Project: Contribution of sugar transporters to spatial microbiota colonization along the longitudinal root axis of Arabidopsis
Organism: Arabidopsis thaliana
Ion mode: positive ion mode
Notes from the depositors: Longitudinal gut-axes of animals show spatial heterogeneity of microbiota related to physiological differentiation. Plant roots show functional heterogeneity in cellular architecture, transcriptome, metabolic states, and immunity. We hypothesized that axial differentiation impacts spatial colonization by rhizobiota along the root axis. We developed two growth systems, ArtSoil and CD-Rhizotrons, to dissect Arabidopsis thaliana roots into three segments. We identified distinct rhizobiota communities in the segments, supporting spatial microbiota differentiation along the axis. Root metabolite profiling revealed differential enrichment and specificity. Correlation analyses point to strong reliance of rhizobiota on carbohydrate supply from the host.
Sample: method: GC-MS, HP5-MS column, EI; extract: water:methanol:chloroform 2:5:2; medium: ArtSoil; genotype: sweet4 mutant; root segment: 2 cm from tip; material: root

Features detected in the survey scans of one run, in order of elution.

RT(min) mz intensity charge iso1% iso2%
14.58 233.0 1.6e3 - - -
14.58 375.1 1.2e3 - - -
14.59 292.1 9.6e3 1 32 16
14.59 305.1 7.7e3 - - -
14.59 435.2 2.6e3 1 32 20
14.59 301.1 1.8e3 - - -
14.59 271.0 1.4e3 - - -
14.59 336.1 1.2e3 - - -
14.59 291.0 1.2e3 - - -
14.59 129.0 8.2e3 - - -
14.59 191.1 7.7e3 1 23 -
14.59 319.1 5.3e3 1 31 20
14.59 85.0 3.2e3 - - -
14.59 221.1 3.1e3 - - -
14.59 141.0 2.7e3 - - -
14.59 169.0 2.4e3 - - -
14.59 145.0 1.9e3 - - -
14.59 270.0 1.4e3 - - -
14.59 177.0 1.3e3 - - -
14.59 132.0 1.1e4 - - -
14.59 202.1 1.1e4 - - -
14.59 117.0 9.9e3 - - -
14.59 116.0 9.9e3 - - -
14.59 99.0 9.8e3 - - -
14.59 204.1 9.7e3 - - -
14.59 259.1 7.7e3 - - -
14.59 159.0 7.6e3 - - -
14.59 115.0 7.1e3 - - -
14.59 102.0 7.0e3 - - -
14.59 143.0 6.4e3 - - -
14.59 246.1 6.3e3 - - -
14.59 203.1 5.6e3 - - -
14.59 318.1 4.9e3 - - -
14.59 86.0 4.7e3 - - -
14.59 260.1 4.6e3 - - -
14.59 215.0 4.3e3 - - -
14.59 277.1 3.9e3 1 31 -
14.59 231.1 3.8e3 - - -
14.59 200.0 3.6e3 - - -
14.59 229.1 3.6e3 - - -
